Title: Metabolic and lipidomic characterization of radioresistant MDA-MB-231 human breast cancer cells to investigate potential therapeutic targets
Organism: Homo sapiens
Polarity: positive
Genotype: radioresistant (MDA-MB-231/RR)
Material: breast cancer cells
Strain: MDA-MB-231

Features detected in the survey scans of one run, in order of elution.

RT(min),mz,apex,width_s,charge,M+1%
1.76,624.6,2.3e4,5,-,-
1.76,777.2,2.1e4,7,-,-
1.76,643.1,1.9e4,2,-,-
1.76,835.0,2.5e4,21,-,-
1.76,685.1,2.3e4,12,-,-
1.76,746.5,3.2e4,7,-,-
1.76,734.7,3.2e4,3,-,-
1.76,577.8,2.6e4,5,-,-
1.76,813.5,2.5e4,12,-,-
1.76,579.5,2.4e4,8,-,-
1.76,606.9,2.3e4,5,-,-
1.76,837.4,1.9e4,3,-,-
1.76,407.1,1.9e4,3,-,-
1.76,789.0,3.0e4,1,-,-
1.76,703.3,2.7e4,7,-,-
1.76,641.3,2.1e4,3,-,-
1.76,647.5,2.0e4,3,-,-
1.76,731.9,1.9e4,1,-,-
1.76,791.2,1.9e4,5,-,-
1.76,817.3,2.9e4,5,-,-
1.76,703.5,2.8e4,11,-,-
1.76,721.5,2.8e4,5,-,-
1.76,790.5,2.6e4,2,-,-
1.76,798.2,2.5e4,7,-,-
1.76,836.2,2.2e4,7,-,-
1.76,599.5,2.0e4,5,-,-
1.76,754.4,1.9e4,3,-,-
1.77,625.1,3.0e4,8,-,-
1.77,563.1,2.9e4,5,-,-
1.77,1014.0,2.8e4,3,1,63
1.77,718.4,2.4e4,5,-,-
1.77,576.6,2.3e4,1,-,-
1.77,585.9,2.3e4,1,-,-
1.77,614.8,2.1e4,7,-,-
1.77,1032.7,1.9e4,3,-,-
1.77,608.4,2.7e4,1,-,-
1.77,632.5,2.6e4,5,-,-
1.77,607.4,2.2e4,3,-,-
1.77,706.9,2.0e4,2,-,-
1.77,688.1,1.9e4,1,-,-
1.77,896.1,2.7e4,4,1,61
1.77,810.8,2.3e4,6,-,-
1.77,1071.8,2.6e4,2,1,55
1.77,834.5,2.3e4,9,1,73
1.77,742.4,2.0e4,5,-,-
1.77,590.4,2.0e4,2,-,-
1.78,687.5,2.3e4,11,-,-
1.78,625.4,2.2e4,2,-,-
1.78,1041.8,2.1e4,4,-,-
1.78,895.7,3.3e4,4,-,-
1.78,808.5,3.2e4,8,-,-
1.78,1014.3,2.8e4,6,-,-
1.78,598.9,2.5e4,4,-,-
1.78,811.7,2.4e4,6,-,-
1.78,1034.4,2.1e4,7,-,-
1.78,1037.0,2.0e4,4,-,-
1.78,804.6,3.5e4,3,-,-
1.78,810.5,2.9e4,8,-,-
1.78,532.4,2.7e4,2,-,-
1.78,576.8,2.6e4,1,-,-
1.78,1034.7,2.5e4,11,-,-
1.78,806.5,2.3e4,4,-,-
1.78,841.2,2.0e4,2,-,-
1.78,611.8,2.6e4,4,-,-
1.78,612.2,2.3e4,1,-,-
1.78,780.5,1.9e4,8,-,-
1.78,826.0,1.9e4,3,-,-
1.79,808.3,2.7e4,5,-,-
1.79,743.4,2.5e4,2,-,-
1.79,684.1,2.4e4,2,-,-
1.79,1041.1,2.3e4,3,-,-
1.79,1033.7,1.9e4,9,-,-
1.79,800.0,3.1e4,10,-,-
1.79,734.7,3.1e4,4,-,-
1.79,782.6,3.0e4,1,-,-
1.79,848.7,2.1e4,1,-,-
1.79,921.4,2.0e4,1,-,-
1.79,821.1,2.9e4,5,-,-
1.79,706.5,2.1e4,13,-,-
1.79,837.0,2.0e4,1,-,-
1.79,832.0,3.3e4,6,-,-
1.79,733.4,2.9e4,4,-,-
1.79,821.2,2.6e4,12,-,-
1.79,613.1,2.6e4,11,-,-
1.79,625.1,2.5e4,5,-,-
1.79,592.2,2.3e4,5,-,-
1.79,748.5,2.2e4,4,-,-
1.79,986.4,2.2e4,7,-,-
1.79,623.2,2.1e4,2,-,-
1.79,631.1,1.9e4,7,-,-
1.79,613.9,2.6e4,1,-,-
1.79,809.2,2.3e4,2,-,-
1.79,575.7,2.1e4,2,-,-
1.79,627.7,2.1e4,5,-,-
1.79,814.3,2.0e4,8,-,-
1.79,730.7,2.0e4,4,-,-
1.80,610.6,3.6e4,5,-,-
1.80,747.4,2.1e4,4,-,-
1.80,792.5,2.0e4,5,1,72
1.80,704.5,2.7e4,7,-,-
1.80,594.2,2.6e4,1,-,-
1.80,780.4,2.2e4,6,1,53
1.80,825.0,2.2e4,12,-,-
1.80,825.4,2.0e4,8,-,-
1.80,1042.3,2.0e4,3,-,-
1.80,578.7,3.5e4,4,-,-
1.80,799.1,2.9e4,4,-,-
1.80,595.4,2.7e4,4,-,-
1.80,611.7,2.7e4,9,-,-
1.80,791.6,1.9e4,1,-,-
1.80,576.9,1.9e4,1,-,-
1.80,1033.6,1.9e4,1,-,-
1.80,772.7,2.5e4,8,-,-
1.80,774.9,2.4e4,2,-,-
1.80,631.0,2.3e4,7,1,56
1.80,851.0,2.1e4,2,-,-
1.80,684.1,2.0e4,5,1,68
1.80,593.0,3.4e4,5,-,-
1.80,817.3,3.0e4,8,-,-
1.80,768.4,2.7e4,6,-,-
1.80,759.5,2.6e4,3,-,-
1.80,744.5,1.9e4,5,-,-
1.80,623.0,1.9e4,6,-,-
1.81,828.3,2.2e4,6,-,-
1.81,784.1,2.0e4,2,-,-
1.81,720.5,3.3e4,1,-,-
1.81,532.1,2.9e4,9,-,-
1.81,790.4,2.3e4,2,-,-
1.81,766.4,2.1e4,6,-,-
1.81,585.7,2.1e4,1,-,-
1.81,685.9,2.0e4,5,-,-
1.81,600.7,2.0e4,8,-,-
1.81,626.0,2.0e4,3,-,-
1.81,1036.5,2.5e4,7,1,74
1.81,895.5,2.4e4,3,-,-
1.81,596.5,2.1e4,3,-,-
1.81,1008.7,2.0e4,4,-,-
1.81,641.3,2.8e4,1,-,-
1.81,616.6,2.5e4,5,-,-
1.81,775.8,2.4e4,5,-,-
1.81,813.0,1.9e4,4,-,-
1.82,782.5,3.6e4,4,-,-
1.82,631.4,2.1e4,3,-,-
1.82,791.1,1.9e4,7,-,-
1.82,608.4,3.1e4,4,-,-
1.82,704.5,2.5e4,10,-,-
1.82,595.8,2.3e4,10,-,-
1.82,564.2,2.3e4,5,-,-
1.82,531.8,2.2e4,3,-,-
1.82,533.1,1.9e4,6,-,-
1.82,563.2,3.1e4,4,-,-
1.82,832.5,3.1e4,8,-,-
1.82,806.2,2.6e4,6,-,-
1.82,615.0,2.3e4,7,-,-
1.82,718.4,2.1e4,5,-,-
1.82,822.5,2.0e4,2,-,-
1.82,790.6,2.0e4,5,-,-
1.82,841.8,2.0e4,3,-,-
1.82,1168.3,1.9e4,4,-,-
1.82,762.5,3.4e4,8,-,-
1.82,816.9,3.2e4,8,-,-
1.82,762.6,2.7e4,8,-,-
1.82,732.1,2.5e4,1,-,-
1.82,754.4,2.4e4,3,-,-
1.82,686.0,2.1e4,6,-,-
1.82,794.4,1.9e4,6,-,-
1.82,707.7,1.9e4,3,-,-
1.83,795.6,2.4e4,8,-,-
1.83,703.6,2.4e4,6,-,-
1.83,766.5,2.2e4,5,-,-
1.83,748.3,2.1e4,9,-,-
1.83,671.2,1.9e4,4,1,58
1.83,850.5,1.9e4,6,-,-
1.83,758.3,3.1e4,4,-,-
1.83,794.7,2.3e4,1,-,-
1.83,1039.5,2.0e4,1,-,-
1.83,746.6,3.3e4,4,1,53
1.83,718.6,2.3e4,5,-,-
1.83,775.2,2.2e4,10,-,-
1.83,522.9,2.0e4,2,-,-
1.83,612.9,2.3e4,9,-,-
1.83,624.2,2.3e4,7,-,-
1.83,607.0,2.2e4,7,-,-
1.83,537.1,2.1e4,4,-,-
1.83,735.5,1.9e4,4,-,-
1.83,768.6,2.7e4,4,-,-
1.83,810.5,2.7e4,4,-,-
1.83,744.4,2.2e4,11,-,-
1.83,616.9,2.2e4,5,-,-
1.83,1037.6,2.1e4,1,-,-
1.84,733.8,2.3e4,3,-,-
1.84,563.2,2.8e4,2,-,-
1.84,593.4,2.7e4,6,-,-
1.84,815.1,2.5e4,4,-,-
1.84,1028.9,2.0e4,2,1,83
1.84,720.4,3.6e4,8,-,-
1.84,775.5,2.4e4,14,-,-
1.84,835.5,2.3e4,7,-,-
1.84,734.1,1.9e4,1,-,-
1.84,532.1,3.2e4,6,-,-
1.84,625.0,2.7e4,2,-,-
1.84,985.3,2.5e4,10,-,-
1.84,985.5,2.4e4,7,-,-
1.84,795.3,2.3e4,3,-,-
1.84,777.0,2.2e4,3,-,-
1.84,896.9,2.2e4,7,1,54
1.84,812.4,2.0e4,4,-,-
1.84,813.2,2.0e4,3,-,-
1.84,576.9,2.1e4,8,-,-
1.84,600.0,1.9e4,2,-,-
1.85,508.6,2.6e4,4,-,-
1.85,796.3,2.4e4,5,-,-
1.85,822.8,2.4e4,7,-,-
1.85,826.4,2.0e4,9,-,-
1.85,609.2,3.2e4,5,-,-
1.85,758.9,3.1e4,3,-,-
1.85,484.9,2.2e4,15,-,-
1.85,591.6,2.0e4,3,-,-
1.85,772.5,2.0e4,4,1,74
1.85,630.9,2.0e4,2,-,-
1.85,759.8,3.6e4,3,-,-
1.85,782.9,2.6e4,1,-,-
1.85,783.9,2.4e4,3,-,-
1.85,595.8,2.3e4,4,-,-
1.85,828.6,2.0e4,3,-,-
1.85,734.4,2.9e4,9,-,-
1.85,1041.6,2.1e4,4,-,-
1.86,798.9,3.2e4,3,-,-
1.86,783.6,3.0e4,5,-,-
1.86,808.7,2.9e4,2,-,-
1.86,809.6,2.8e4,4,-,-
1.86,784.5,2.5e4,2,-,-
1.86,576.2,2.2e4,7,-,-
1.86,504.6,2.1e4,7,-,-
1.86,672.3,2.1e4,1,-,-
1.86,583.2,2.1e4,8,-,-
1.86,616.8,2.1e4,6,-,-
1.86,1039.5,2.0e4,3,1,66
1.86,1053.6,2.0e4,1,1,68
1.86,820.6,2.7e4,5,-,-
1.86,825.2,2.3e4,6,-,-
1.86,799.0,2.2e4,2,-,-
1.86,763.5,2.2e4,1,-,-
1.86,578.4,2.8e4,6,-,-
1.86,815.1,2.3e4,2,-,-
1.86,896.4,2.2e4,1,-,-
1.86,683.9,2.2e4,2,-,-
1.86,824.8,2.3e4,2,1,71
1.86,687.2,2.3e4,7,-,-
1.86,797.7,2.0e4,7,-,-
1.86,810.9,2.0e4,1,-,-
1.86,707.4,1.9e4,3,-,-
1.86,608.5,3.0e4,1,-,-
1.86,735.6,2.2e4,3,-,-
1.86,625.7,1.9e4,3,-,-
1.86,827.8,1.9e4,2,-,-
1.87,815.4,2.8e4,4,-,-
1.87,789.6,2.5e4,7,-,-
1.87,895.1,2.3e4,6,-,-
1.87,704.8,2.1e4,2,-,-
1.87,584.4,2.1e4,1,-,-
1.87,808.4,2.5e4,2,-,-
1.87,822.6,2.5e4,3,-,-
1.87,730.5,2.0e4,4,-,-
1.87,746.5,2.8e4,4,-,-
1.87,782.4,2.7e4,0,-,-
1.87,579.5,2.4e4,9,-,-
1.87,810.7,2.3e4,5,-,-
1.87,585.8,2.0e4,3,-,-
1.87,844.4,2.0e4,2,-,-
1.87,832.9,3.0e4,5,-,-
1.87,640.9,2.3e4,6,-,-
1.87,775.4,2.0e4,9,-,-
1.87,770.4,2.0e4,5,-,-
1.87,986.4,2.7e4,8,1,53
1.87,799.4,2.7e4,4,-,-
1.87,612.3,2.2e4,5,-,-
1.88,1043.6,2.0e4,2,-,-
1.88,624.1,2.2e4,5,-,-
1.88,685.1,2.2e4,8,-,-
1.88,812.7,2.0e4,4,-,-
1.88,763.0,1.9e4,3,-,-
1.88,592.4,2.6e4,4,-,-
1.88,610.3,2.3e4,1,-,-
1.88,625.1,2.2e4,7,-,-
1.88,1168.5,2.1e4,2,-,-
1.88,611.4,2.1e4,2,-,-
1.89,984.8,2.2e4,2,-,-
1.89,799.2,2.1e4,1,-,-
1.89,615.0,2.1e4,8,-,-
1.89,1086.2,1.9e4,1,-,-
1.89,533.1,1.9e4,5,-,-
1.89,793.1,1.9e4,1,-,-
1.89,896.6,2.4e4,7,-,-
1.89,774.3,2.1e4,8,-,-
1.89,759.8,3.3e4,3,-,-
1.89,821.3,2.9e4,4,-,-
1.89,611.9,2.5e4,3,-,-
1.89,565.2,2.0e4,2,-,-
1.89,780.6,2.0e4,6,-,-
1.89,606.5,1.9e4,2,-,-
1.89,799.8,3.0e4,5,-,-
1.89,625.4,2.3e4,4,-,-
1.89,706.6,2.3e4,4,-,-
1.89,768.6,2.3e4,1,-,-
1.89,811.6,2.1e4,5,-,-
1.89,780.2,2.0e4,1,-,-
1.89,721.7,1.9e4,1,-,-
1.89,1034.5,1.9e4,9,-,-
1.90,774.9,2.3e4,4,-,-
1.90,532.4,2.0e4,1,-,-
1.90,609.0,2.6e4,2,-,-
1.90,684.1,2.3e4,3,-,-
1.90,676.2,2.1e4,2,-,-
1.90,705.6,1.9e4,5,-,-
1.90,563.2,2.7e4,5,-,-
1.90,746.4,2.7e4,4,-,-
1.90,806.5,2.6e4,10,-,-
1.90,827.2,2.5e4,4,-,-
1.90,703.4,2.1e4,2,-,-
1.90,841.0,2.1e4,1,-,-
1.90,522.7,2.0e4,5,-,-
1.90,818.1,3.3e4,2,-,-
1.90,596.0,2.4e4,8,-,-
1.90,822.9,2.3e4,6,-,-
1.90,796.7,2.3e4,2,-,-
1.90,584.3,2.1e4,3,-,-
1.91,578.6,2.7e4,1,-,-
1.91,686.2,1.9e4,3,-,-
1.91,808.9,1.9e4,1,-,-
1.91,734.5,2.8e4,6,-,-
1.91,823.2,2.3e4,4,-,-
1.91,768.2,2.3e4,2,-,-
1.91,684.0,2.1e4,5,-,-
1.91,895.6,2.9e4,2,-,-
1.91,532.2,2.8e4,4,-,-
1.91,815.7,2.7e4,9,-,-
1.91,810.5,2.6e4,4,1,68
1.91,1168.3,2.2e4,1,-,-
1.91,730.4,2.0e4,4,-,-
1.91,614.6,2.1e4,3,-,-
1.91,784.5,3.4e4,5,-,-
1.91,808.5,3.1e4,4,-,-
1.91,1014.3,2.7e4,2,-,-
1.91,805.4,2.7e4,9,-,-
1.91,537.1,2.0e4,4,-,-
1.91,622.8,1.9e4,6,-,-
1.92,1054.0,2.1e4,2,1,82
1.92,814.9,2.1e4,3,-,-
1.92,623.2,2.0e4,5,-,-
1.92,1042.2,1.9e4,2,-,-
1.92,687.1,2.5e4,4,-,-
1.92,584.4,2.5e4,4,-,-
1.92,734.7,2.8e4,1,-,-
1.92,832.5,2.7e4,3,-,-
1.92,600.9,1.9e4,1,-,-
1.92,895.6,3.0e4,10,-,-
1.92,624.7,2.4e4,8,-,-
1.92,718.4,2.0e4,9,-,-
1.92,797.7,1.9e4,5,-,-
1.92,815.6,2.3e4,5,-,-
1.92,775.9,2.1e4,5,-,-
1.92,1033.6,2.0e4,5,-,-
1.92,723.2,1.9e4,1,-,-
1.93,816.3,2.6e4,3,-,-
1.93,985.5,2.5e4,2,1,79
1.93,1036.6,2.3e4,7,-,-
1.93,733.8,2.2e4,2,-,-
1.93,611.2,3.1e4,1,-,-
1.93,808.6,2.3e4,4,-,-
1.93,616.1,2.1e4,7,-,-
1.93,824.9,2.1e4,7,-,-
1.93,836.8,1.9e4,5,-,-
1.93,578.0,1.9e4,1,-,-
1.93,782.5,3.3e4,7,-,-
1.93,759.7,3.0e4,3,-,-
1.93,1037.5,2.7e4,1,1,76
1.93,641.2,2.5e4,4,1,57
1.93,841.3,2.2e4,10,-,-
1.93,835.1,2.2e4,1,1,72
1.93,724.5,1.9e4,2,-,-
1.93,789.2,3.5e4,11,-,-
1.93,1035.1,2.2e4,4,-,-
1.93,795.9,1.9e4,3,-,-
1.93,720.5,3.1e4,6,1,58
1.93,785.3,3.0e4,1,-,-
1.93,617.0,2.3e4,4,-,-
1.93,984.5,2.1e4,2,-,-
1.94,817.0,3.0e4,8,-,-
1.94,610.5,3.0e4,1,-,-
1.94,532.1,2.6e4,2,-,-
1.94,896.1,2.6e4,2,-,-
1.94,812.7,2.5e4,2,-,-
1.94,823.5,2.4e4,2,-,-
1.94,625.0,2.1e4,4,-,-
1.94,718.6,2.0e4,4,-,-
1.94,795.9,2.0e4,3,-,-
1.94,597.0,1.9e4,1,-,-
1.94,812.4,2.7e4,3,-,-
1.94,762.9,2.6e4,1,-,-
